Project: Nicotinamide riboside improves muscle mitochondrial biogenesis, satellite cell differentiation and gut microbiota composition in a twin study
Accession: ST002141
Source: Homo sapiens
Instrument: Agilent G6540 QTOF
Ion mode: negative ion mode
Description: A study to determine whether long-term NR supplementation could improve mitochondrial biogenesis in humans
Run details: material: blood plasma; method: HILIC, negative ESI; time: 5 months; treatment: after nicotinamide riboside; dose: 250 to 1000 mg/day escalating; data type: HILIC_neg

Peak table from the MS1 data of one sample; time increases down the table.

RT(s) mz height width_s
269 460.996 8.9e2 8
269 502.996 8.3e2 18
269 208.984 8.2e2 20
269 362.989 8.1e2 9
269 402.997 7.9e2 4
269 620.998 7.9e2 10
269 318.989 1.1e3 20
269 424.995 9.8e2 6
269 306.993 9.7e2 14
269 449.000 8.9e2 7
269 322.997 8.7e2 9
269 730.997 8.4e2 12
269 354.992 8.1e2 7
269 794.998 8.0e2 4
270 430.997 9.6e2 10
270 341.002 9.4e2 7
270 423.001 9.3e2 9
270 562.994 8.7e2 7
270 384.989 8.3e2 7
270 600.990 8.1e2 5
270 330.985 8.0e2 6
271 259.001 1.2e3 21
271 452.995 1.1e3 20
271 446.993 1.0e3 5
271 587.002 9.9e2 15
271 706.996 9.8e2 11
271 577.005 9.7e2 7
271 373.000 9.1e2 4
271 670.999 7.9e2 9
271 318.985 1.1e3 4
271 555.002 1.0e3 9
271 679.007 9.8e2 7
271 396.989 9.8e2 6
271 421.000 8.8e2 3
271 654.997 8.5e2 21
271 687.007 8.1e2 7
272 276.994 1.2e3 21
272 504.998 1.0e3 5
272 307.001 9.6e2 7
272 322.992 8.4e2 10
272 240.990 8.2e2 10
273 490.990 9.6e2 6
273 482.990 8.8e2 4
273 552.997 8.0e2 7
273 456.995 1.2e3 15
273 444.985 9.3e2 4
273 366.994 8.8e2 10
273 644.987 8.6e2 5
273 372.993 8.4e2 4
273 564.993 8.3e2 5
275 589.900 8.5e2 10
276 1540.717 8.5e2 7
276 962.828 9.3e2 11
278 1472.736 8.6e2 9
280 1098.805 9.2e2 10
281 1030.817 1.1e3 4
281 1166.789 9.0e2 8
281 1336.760 8.7e2 10
282 758.867 8.5e2 8
282 826.853 8.2e2 8
283 894.840 9.8e2 8
283 528.997 8.9e2 10
283 574.996 8.1e2 8
284 186.103 8.9e2 13
285 468.998 8.1e2 9
286 306.999 9.8e2 4
286 428.995 8.3e2 12
286 540.992 8.3e2 6
287 341.002 1.1e3 14
287 622.998 9.6e2 15
287 318.985 9.4e2 8
287 394.988 8.3e2 9
287 522.995 8.3e2 11
287 704.996 8.0e2 13
287 653.004 7.9e2 8
287 490.995 8.7e2 10
287 470.992 8.4e2 15
287 538.995 7.9e2 21
288 526.997 1.0e3 7
288 344.985 9.9e2 7
288 693.002 8.9e2 25
288 422.996 8.9e2 9
288 458.990 8.7e2 9
288 791.002 7.9e2 10
288 550.998 7.9e2 9
288 372.996 7.9e2 7
289 661.000 8.6e2 20
289 774.998 8.2e2 8
290 608.991 8.2e2 24
290 456.991 8.0e2 15
290 466.996 7.9e2 10
290 418.996 9.0e2 17
290 250.995 8.6e2 20
290 342.990 8.0e2 8
291 332.997 8.8e2 18
291 406.995 9.3e2 28
291 686.999 8.9e2 23
291 226.994 8.8e2 13
291 494.996 8.5e2 14
291 192.992 8.0e2 17
292 436.996 8.4e2 16
292 646.856 8.0e2 12
293 440.999 1.1e3 6
293 472.999 1.0e3 18
293 426.983 8.6e2 6
293 540.995 8.5e2 21
293 296.995 8.3e2 20
293 368.991 7.9e2 15
293 394.989 1.1e3 8
293 491.001 1.0e3 4
293 390.996 9.9e2 13
293 424.986 9.8e2 6
293 464.996 8.8e2 20
293 548.996 8.3e2 19
293 392.990 8.0e2 17
293 450.997 7.9e2 6
294 532.996 1.0e3 24
294 350.992 9.9e2 32
294 134.865 8.4e2 13
295 314.991 1.0e3 91
295 447.003 8.7e2 8
295 639.004 8.6e2 13
295 318.988 8.6e2 9
295 502.994 7.9e2 20
296 544.995 9.8e2 12
296 462.994 8.6e2 9
296 500.996 7.9e2 17
296 400.996 1.2e3 9
296 514.993 9.2e2 14
296 360.991 9.0e2 26
296 795.010 7.8e2 4
297 256.990 1.1e3 9
297 394.982 9.9e2 9
297 504.997 9.0e2 14
297 604.996 8.3e2 3
297 841.006 7.9e2 7
298 573.001 9.1e2 7
298 286.995 8.7e2 7
298 530.996 8.7e2 10
298 376.992 9.6e2 6
298 760.998 8.1e2 13
299 416.994 9.2e2 4
299 741.001 7.8e2 3
300 587.003 9.3e2 24
300 590.995 8.7e2 38
300 420.996 8.2e2 18
300 673.003 8.0e2 13
300 606.996 7.8e2 20
301 637.002 1.1e3 15
301 376.990 1.1e3 20
301 589.000 8.7e2 15
301 483.003 8.6e2 11
301 414.996 8.2e2 9
301 290.987 7.9e2 8
301 432.994 1.1e3 15
301 646.998 1.1e3 23
301 452.998 1.1e3 7
301 418.992 1.0e3 7
301 316.988 9.6e2 20
301 449.000 8.2e2 6
301 512.997 8.2e2 8
302 436.997 1.1e3 6
302 523.001 9.5e2 10
302 338.989 9.5e2 6
302 440.993 9.5e2 10
302 537.003 9.2e2 10
302 582.999 8.9e2 18
302 524.998 8.9e2 24
302 616.999 8.7e2 30
302 543.000 7.9e2 7
302 430.993 7.9e2 18
302 426.987 1.0e3 13
302 494.989 9.1e2 12
302 566.996 8.9e2 6
302 501.000 8.2e2 6
302 655.000 8.1e2 28
302 805.004 8.0e2 17
302 707.001 8.0e2 8
302 476.992 7.9e2 20
302 708.997 7.9e2 7
303 324.994 9.4e2 10
303 332.998 9.0e2 29
303 490.998 8.8e2 10
303 699.001 8.8e2 23
303 526.997 8.0e2 9
304 515.001 8.8e2 10
305 484.994 9.4e2 12
305 259.002 8.1e2 19
306 346.996 8.7e2 8
306 390.997 1.1e3 6
306 533.000 9.9e2 4
306 372.990 9.3e2 6
307 134.866 1.0e3 2
307 388.990 8.0e2 6
307 619.000 8.0e2 32
307 340.995 9.7e2 20
307 302.990 8.8e2 10
308 268.985 1.2e3 7
308 593.006 8.0e2 8
308 516.994 7.9e2 7
309 304.987 8.2e2 4
309 320.998 8.0e2 10
309 318.985 9.7e2 2
309 482.998 9.5e2 3
309 262.991 8.0e2 11
310 372.997 1.1e3 4
310 522.997 1.1e3 28
310 664.989 1.0e3 6
310 284.998 7.9e2 9
310 391.001 1.2e3 4
310 467.001 8.2e2 12
310 364.993 7.9e2 4
310 608.989 7.9e2 4
311 440.997 1.2e3 31
311 567.004 1.0e3 7
311 322.996 9.2e2 7
311 615.000 8.6e2 23
312 563.000 8.9e2 7
312 432.997 1.1e3 7
312 438.994 1.1e3 15
312 350.999 9.1e2 4
312 414.997 8.5e2 9
312 250.995 8.1e2 13
313 280.981 1.1e3 7
313 373.003 9.6e2 10
313 388.999 8.6e2 7
313 510.999 9.8e2 30
313 733.003 9.1e2 15
313 647.004 8.6e2 13
313 504.999 8.0e2 10
313 868.997 8.0e2 13
314 180.989 1.2e3 36
314 1033.991 1.2e3 31
314 318.994 1.1e3 4
314 448.999 8.4e2 11
314 765.008 8.0e2 4
315 390.996 1.1e3 7
315 401.002 1.1e3 5
315 350.995 1.0e3 21
315 498.999 9.7e2 20
315 396.993 9.5e2 25
315 487.003 9.5e2 11
315 464.998 9.2e2 9
315 767.000 8.8e2 8
315 634.998 8.6e2 43
315 410.994 8.6e2 24
315 426.988 8.0e2 10
315 370.996 1.1e3 22
315 651.001 9.4e2 36
315 568.996 9.3e2 18
315 302.989 9.0e2 7
315 402.997 9.0e2 39
315 718.998 8.6e2 7
315 383.001 8.1e2 24
315 212.996 8.1e2 10
315 753.008 7.8e2 9
316 230.987 1.2e3 21
316 318.985 1.2e3 4
316 304.986 1.1e3 12
316 280.986 1.0e3 12
316 564.999 1.0e3 47
316 422.999 9.4e2 26
316 518.994 9.3e2 21
316 631.001 9.2e2 10
316 594.989 9.1e2 26
316 633.003 9.1e2 34
316 538.996 8.7e2 17
316 644.980 8.6e2 3
316 474.995 8.5e2 13
317 324.992 1.1e3 13
317 456.993 1.1e3 13
317 452.993 1.0e3 8
317 392.987 9.3e2 12
317 342.987 9.3e2 10
317 228.990 8.5e2 20
317 378.995 8.3e2 4
317 334.987 8.2e2 7
317 517.002 8.0e2 7
317 496.996 7.9e2 13
317 394.986 1.1e3 29
317 488.994 1.0e3 21
317 715.002 9.4e2 36
317 485.000 9.3e2 9
317 505.004 8.8e2 7
317 424.991 8.8e2 13
317 620.999 8.1e2 26
317 578.997 7.8e2 11
318 356.996 1.1e3 22
318 373.008 1.0e3 5
318 242.052 1.0e3 14
318 430.995 9.6e2 13
318 524.998 9.5e2 19
318 580.999 8.6e2 15
318 629.000 8.6e2 25
318 344.984 1.2e3 39
318 386.992 1.0e3 38
318 625.000 8.7e2 15
318 304.995 8.5e2 7
318 102.956 8.1e2 12
318 300.997 8.0e2 6
318 520.999 7.8e2 9
319 391.000 1.2e3 48
319 336.990 1.2e3 12
319 59.014 1.2e3 15
319 130.992 1.1e3 20
319 341.002 1.1e3 12
319 406.998 1.1e3 7
319 636.997 1.0e3 13
319 192.991 9.7e2 15
319 572.998 9.7e2 26
319 540.990 8.8e2 10
319 240.992 8.3e2 9
319 442.990 7.9e2 8
320 118.992 1.1e3 35
320 338.997 9.9e2 38
320 444.989 9.7e2 6
320 549.004 9.6e2 6
320 506.992 9.5e2 18
320 450.990 8.7e2 7
320 380.993 8.4e2 5
320 610.995 8.2e2 4
320 306.999 1.2e3 20
320 101.024 1.1e3 14
320 94.995 1.0e3 15
320 436.985 9.8e2 7
320 562.993 8.9e2 7
320 190.994 8.1e2 15
321 61.989 1.1e3 9
321 1033.982 9.3e2 6
321 288.994 9.1e2 21
321 242.988 8.6e2 12
321 302.995 8.5e2 7
321 608.999 8.2e2 10
321 388.996 7.9e2 13
321 421.001 1.2e3 17
321 582.997 1.0e3 62
321 71.014 9.0e2 10
321 131.035 8.7e2 13
321 464.999 8.4e2 16
322 453.000 1.2e3 3
322 418.998 1.1e3 13
322 769.002 9.7e2 42
322 548.995 8.9e2 6
322 414.999 8.1e2 10
322 698.998 7.9e2 9
322 476.996 7.8e2 9
323 325.055 1.2e3 18
323 290.990 9.2e2 7
323 504.999 8.6e2 9
323 737.003 7.8e2 48
323 468.994 1.2e3 42
323 668.993 1.1e3 9
323 458.989 1.0e3 8
323 400.994 9.4e2 19
323 274.991 9.0e2 7
323 316.948 8.8e2 10
323 536.998 8.8e2 4
323 434.993 8.6e2 7
323 373.003 8.4e2 5
323 343.045 8.4e2 17
323 436.992 8.4e2 3
323 676.999 8.2e2 28
324 366.113 9.5e2 8
324 107.035 8.8e2 14
324 694.996 8.4e2 34
324 433.000 1.1e3 9
324 346.996 1.1e3 12
324 334.995 1.0e3 8
324 176.998 1.0e3 4
324 318.991 1.0e3 9
324 514.999 9.5e2 13
324 444.985 8.6e2 5
324 320.997 8.4e2 13
324 384.997 8.0e2 11
325 552.998 1.2e3 28
325 532.998 9.5e2 10
325 492.995 9.1e2 37
325 392.987 9.0e2 7
325 149.045 9.0e2 13
325 520.993 8.4e2 28
325 597.002 8.4e2 42
325 618.988 8.4e2 2
325 591.002 8.1e2 15
326 482.996 9.7e2 20
326 448.994 9.7e2 8
326 236.980 9.0e2 9
326 290.997 8.9e2 4
326 508.998 8.9e2 6
326 466.995 8.8e2 34
326 540.994 8.5e2 13
326 406.993 1.1e3 7
326 423.004 1.0e3 16
326 500.995 9.6e2 50
326 450.999 9.0e2 21
326 588.995 8.9e2 26
326 384.936 8.7e2 14
326 684.995 8.1e2 20
327 534.996 1.1e3 31
327 420.994 9.0e2 22
327 450.992 8.8e2 8
